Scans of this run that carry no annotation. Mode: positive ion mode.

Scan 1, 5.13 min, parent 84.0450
m/z 56.0502=23|84.0449=100

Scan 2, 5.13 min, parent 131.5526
m/z 60.9870=3|69.0704=4|78.9976=5|80.9931=4|86.0969=50|97.0079=12|99.0036=46|104.0085=4|122.0193=100

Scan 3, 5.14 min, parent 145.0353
m/z 60.9871=5|78.9976=6|97.0079=11|104.0087=3|121.9663=6|122.0193=100|145.0351=14

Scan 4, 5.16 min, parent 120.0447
m/z 102.0916=100|120.0446=11

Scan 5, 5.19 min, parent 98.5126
m/z 56.9655=100

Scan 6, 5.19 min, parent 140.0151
m/z 56.9656=35|57.9354=5|70.8937=7|74.0970=100|114.0888=5|116.9726=16

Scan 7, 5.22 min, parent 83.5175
m/z 56.0501=100|62.9535=20|71.7971=34|76.4555=19

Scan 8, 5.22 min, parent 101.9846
m/z 56.9655=100|70.0132=17|79.0184=53|88.0236=24

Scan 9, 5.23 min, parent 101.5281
m/z 56.9655=100|70.0131=17|79.0183=51|88.0235=16

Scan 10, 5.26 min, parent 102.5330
m/z 56.9655=100|70.0130=11|79.0184=42|88.0234=19

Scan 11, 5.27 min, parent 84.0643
m/z 56.0502=100

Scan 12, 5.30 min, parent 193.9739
m/z 58.0658=25|107.0493=19|135.0440=100

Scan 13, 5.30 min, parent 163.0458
m/z 80.9456=5|84.9601=6|105.0337=5|116.9663=13|122.0194=7|138.0344=8|139.9821=22|140.0297=100|163.0457=65

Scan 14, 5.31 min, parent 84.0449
m/z 56.0502=22|84.0448=100

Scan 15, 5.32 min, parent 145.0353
m/z 60.9871=4|78.9976=6|97.0079=11|104.0088=4|121.9662=8|122.0193=100|145.0351=15

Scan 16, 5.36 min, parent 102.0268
m/z 56.9655=100|70.0131=14|79.0184=48|88.0235=23

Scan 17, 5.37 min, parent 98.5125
m/z 56.9655=100

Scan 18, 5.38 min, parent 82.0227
m/z 55.9170=3|56.2901=3|56.9655=100|67.5105=17|71.2713=6|71.2746=4|76.5158=5

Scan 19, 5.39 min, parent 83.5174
m/z 50.5175=70|56.0502=100|63.2478=55

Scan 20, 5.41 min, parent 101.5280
m/z 56.9655=100|70.0131=17|79.0184=49|88.0236=15

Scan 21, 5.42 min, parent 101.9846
m/z 56.9655=100|70.0132=12|79.0184=47|88.0236=27

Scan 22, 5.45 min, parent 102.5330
m/z 56.9655=100|70.0132=10|79.0184=41|88.0235=24

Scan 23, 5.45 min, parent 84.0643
m/z 56.0502=100|71.0561=6|71.0596=6

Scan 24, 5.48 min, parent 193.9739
m/z 56.9654=4|58.0658=26|107.0494=16|135.0441=100|170.9576=3

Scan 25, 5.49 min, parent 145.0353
m/z 60.9871=5|62.9297=3|78.9976=7|97.0079=11|104.0088=3|121.9663=8|122.0193=100|145.0351=16

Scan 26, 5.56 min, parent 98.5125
m/z 56.9655=100

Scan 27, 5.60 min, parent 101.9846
m/z 56.9655=100|70.0131=16|79.0184=52|88.0236=25

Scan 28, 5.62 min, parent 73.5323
m/z 53.2426=10|53.5116=9|56.0503=100|57.0342=43|62.4449=10|62.6649=12|71.6365=21|71.9197=13

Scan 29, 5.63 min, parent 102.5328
m/z 56.9655=100|70.0132=12|79.0184=39|88.0235=15

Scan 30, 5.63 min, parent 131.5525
m/z 69.0705=4|78.9976=6|80.9930=4|86.0969=62|97.0079=11|99.0036=47|122.0193=100

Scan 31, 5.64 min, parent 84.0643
m/z 56.0502=100

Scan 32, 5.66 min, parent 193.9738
m/z 58.0658=24|107.0494=18|135.0441=100

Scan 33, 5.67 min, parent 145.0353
m/z 60.9872=4|62.9297=4|78.9975=6|97.0079=13|104.0088=4|121.9663=10|122.0193=100|145.0351=19

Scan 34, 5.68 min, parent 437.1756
m/z 283.0972=13|359.1284=3|360.1362=31|437.1755=100

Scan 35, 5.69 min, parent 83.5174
m/z 55.0549=71|56.0503=100|57.3653=55|75.1863=60

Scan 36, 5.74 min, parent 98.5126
m/z 56.9655=100

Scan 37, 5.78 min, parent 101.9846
m/z 56.9655=100|70.0131=14|79.0184=49|88.0236=27

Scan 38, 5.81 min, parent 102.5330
m/z 56.9655=100|70.0132=13|79.0184=34|88.0235=18

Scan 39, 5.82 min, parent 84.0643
m/z 56.0502=100|71.0565=4|71.0598=5

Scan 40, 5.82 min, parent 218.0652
m/z 53.0395=4|56.9655=21|95.0495=9|105.0338=100|119.0020=4|135.1169=3|163.0278=5|179.0009=6|197.0121=35|215.0223=9

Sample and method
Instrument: Q Exactive Plus
Run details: extract: methanol/dichloromethane/ethyl acetate/acetonitrile 1:1:1:1; method: C18 reverse phase, positive mode, Q Exactive Plus; state: OK; material: backyard soil; setting: city: Harrah
Study: Universtiy of Oklahoma USA soils 2019
Tags: soil, citizen science
Repository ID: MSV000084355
